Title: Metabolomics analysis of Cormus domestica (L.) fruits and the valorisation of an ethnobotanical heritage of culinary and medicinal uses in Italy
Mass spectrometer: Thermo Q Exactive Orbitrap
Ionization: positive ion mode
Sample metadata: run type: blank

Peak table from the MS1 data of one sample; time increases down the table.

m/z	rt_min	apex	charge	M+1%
279.193	9.31	7.7e5	-	-
181.158	9.31	4.0e5	-	-
169.086	9.31	3.5e5	-	-
452.321	9.31	2.9e5	-	-
335.219	9.32	3.5e5	-	-
338.266	9.32	4.9e5	-	-
141.958	9.33	1.4e6	-	-
360.180	9.33	5.2e5	-	-
105.033	9.33	3.8e5	-	-
163.075	9.33	2.6e6	1	11
343.154	9.33	1.0e6	1	20
381.109	9.33	2.8e5	-	-
381.261	9.34	1.7e6	1	21
268.190	9.34	9.7e5	-	-
177.091	9.34	8.7e5	-	-
413.287	9.34	6.7e5	-	-
225.148	9.34	3.7e5	-	-
185.057	9.34	1.2e6	-	-
283.188	9.34	5.4e5	-	-
257.174	9.34	3.4e5	-	-
200.201	9.35	1.3e6	-	-
222.182	9.35	6.8e5	-	-
307.188	9.35	4.0e5	-	-
220.112	9.36	4.3e5	-	-
286.310	9.36	3.6e5	-	-
325.236	9.36	2.9e5	-	-
298.237	9.37	9.3e5	-	-
149.023	9.37	8.6e5	-	-
149.018	9.37	4.8e5	-	-
347.219	9.37	4.2e5	-	-
255.193	9.37	1.6e6	-	-
284.222	9.37	1.5e6	-	-
177.127	9.37	1.3e6	-	-
349.141	9.37	9.9e5	-	-
193.122	9.37	7.6e5	-	-
153.070	9.37	4.0e5	-	-
144.065	9.37	3.0e5	-	-
266.211	9.37	2.8e5	-	-
305.151	9.38	1.7e6	1	18
312.253	9.38	1.7e6	1	25
351.148	9.38	4.2e5	-	-
276.229	9.38	3.4e5	-	-
281.267	9.38	3.3e5	-	-
165.988	9.38	3.2e5	-	-
319.078	9.38	3.0e5	-	-
141.958	9.38	1.4e6	-	-
175.111	9.38	9.9e5	-	-
305.209	9.38	3.8e5	-	-
162.099	9.38	3.6e5	-	-
357.164	9.38	2.9e5	-	-
323.211	9.38	2.9e5	-	-
345.193	9.38	2.8e5	-	-
273.182	9.39	1.5e6	-	-
251.200	9.39	9.2e5	-	-
278.211	9.39	4.8e5	-	-
233.211	9.39	3.7e5	-	-
269.135	9.39	3.0e5	-	-
191.179	9.39	2.9e5	-	-
282.175	9.39	3.3e5	-	-
255.243	9.40	1.7e6	1	14
277.225	9.40	6.1e5	-	-
382.264	9.40	3.8e5	-	-
292.225	9.40	3.0e5	-	-
251.164	9.41	1.5e6	1	18
299.219	9.42	4.5e5	-	-
214.216	9.42	4.0e5	-	-
253.177	9.42	5.9e5	-	-
195.102	9.42	4.6e5	-	-
135.080	9.43	9.7e5	-	-
191.143	9.43	9.6e5	-	-
223.096	9.43	6.1e5	-	-
310.201	9.43	5.2e5	-	-
407.204	9.43	4.3e5	-	-
118.077	9.43	4.1e5	-	-
209.190	9.43	3.7e5	-	-
371.276	9.43	2.8e5	-	-
159.117	9.43	2.2e6	1	11
338.232	9.43	1.8e6	1	24
269.247	9.43	1.3e6	1	22
369.128	9.43	8.8e5	-	-
121.028	9.43	4.7e5	-	-
160.124	9.43	4.7e5	-	-
130.965	9.43	4.4e5	-	-
207.138	9.43	3.4e5	-	-
387.077	9.43	3.4e5	-	-
239.200	9.43	3.2e5	-	-
291.229	9.44	2.5e6	1	24
363.111	9.44	9.0e5	-	-
352.248	9.44	4.5e5	-	-
319.078	9.44	3.2e5	-	-
159.015	9.45	2.9e5	-	-
321.240	9.45	2.8e5	-	-
365.229	9.46	4.5e5	-	-
283.188	9.46	3.7e5	-	-
211.109	9.46	6.7e5	-	-
94.065	9.46	2.8e5	-	-
313.143	9.47	2.5e6	1	21
351.099	9.47	1.0e6	-	-
358.201	9.47	3.6e5	-	-
91.054	9.47	3.5e5	-	-
